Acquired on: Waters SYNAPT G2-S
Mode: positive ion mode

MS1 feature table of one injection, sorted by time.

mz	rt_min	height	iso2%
277.101	8.98	2.1e2	-
177.086	8.98	1.8e2	-
117.063	8.98	1.4e2	-
119.079	9.00	3.8e2	-
111.037	9.00	2.3e2	-
193.158	9.00	1.3e2	-
263.125	9.05	1.9e2	-
95.078	9.05	1.7e2	-
101.958	9.05	1.5e2	-
112.949	9.06	4.5e2	-
191.937	9.06	3.4e2	-
487.205	9.06	2.8e2	-
175.107	9.06	2.7e2	-
189.085	9.06	2.1e2	-
114.085	9.06	2.0e2	-
124.958	9.08	3.7e2	-
227.089	9.08	1.5e2	-
170.091	9.09	3.4e2	-
174.144	9.09	3.1e2	-
208.939	9.09	2.0e2	-
99.505	9.11	3.4e2	-
269.135	9.11	2.3e2	-
156.885	9.11	1.6e2	-
124.950	9.11	1.2e2	-
471.228	9.12	3.1e2	-
177.122	9.12	2.8e2	-
163.069	9.12	2.2e2	-
237.145	9.12	2.0e2	-
414.275	9.12	1.7e2	-
117.952	9.12	1.4e2	-
135.074	9.14	2.8e2	-
105.947	9.14	2.7e2	-
158.091	9.14	2.3e2	-
149.017	9.14	2.2e2	-
179.103	9.14	2.0e2	-
359.207	9.15	3.5e2	-
183.106	9.15	3.4e2	-
125.090	9.15	3.0e2	-
155.065	9.15	2.3e2	-
220.202	9.15	2.2e2	-
268.910	9.15	2.1e2	-
163.106	9.15	1.8e2	-
143.975	9.15	1.4e2	-
191.100	9.15	1.4e2	-
233.078	9.17	4.4e2	-
213.105	9.17	3.0e2	-
97.955	9.17	2.4e2	-
232.987	9.17	2.0e2	-
240.089	9.17	2.0e2	-
211.062	9.17	1.7e2	-
123.073	9.17	1.3e2	-
142.960	9.18	4.1e2	-
290.948	9.18	3.7e2	-
301.197	9.18	2.7e2	-
158.956	9.18	2.6e2	-
277.140	9.18	1.2e2	-
208.968	9.20	4.1e2	-
284.294	9.20	4.1e2	-
235.129	9.20	2.5e2	-
177.125	9.20	2.1e2	-
290.857	9.20	1.7e2	-
327.206	9.20	1.5e2	-
236.164	9.25	4.8e2	-
447.304	9.25	4.3e2	-
163.033	9.25	3.0e2	-
146.974	9.25	2.8e2	-
131.944	9.25	2.2e2	-
109.095	9.25	1.9e2	-
167.101	9.25	1.8e2	-
213.885	9.25	1.4e2	-
261.129	9.26	2.8e2	-
114.962	9.26	2.7e2	-
135.987	9.26	1.9e2	-
115.047	9.26	1.7e2	-
159.113	9.26	1.6e2	-
291.157	9.28	3.2e2	-
425.319	9.28	3.0e2	-
97.984	9.28	2.6e2	-
130.960	9.29	4.4e2	-
93.063	9.29	2.9e2	-
223.128	9.29	2.3e2	-
119.079	9.29	1.9e2	-
267.156	9.29	1.6e2	-
172.971	9.29	1.6e2	-
105.064	9.29	1.6e2	-
191.065	9.29	1.3e2	-
100.503	9.31	2.8e2	-
249.148	9.31	1.8e2	-
171.144	9.32	4.7e2	-
268.962	9.32	2.7e2	-
215.043	9.32	2.6e2	-
98.979	9.32	1.5e2	-
286.958	9.34	4.0e2	-
101.053	9.34	2.6e2	-
351.242	9.34	2.5e2	-
290.859	9.34	2.1e2	-
257.170	9.36	4.2e2	-
175.072	9.36	3.0e2	-
199.144	9.36	2.3e2	-
95.079	9.36	1.6e2	-
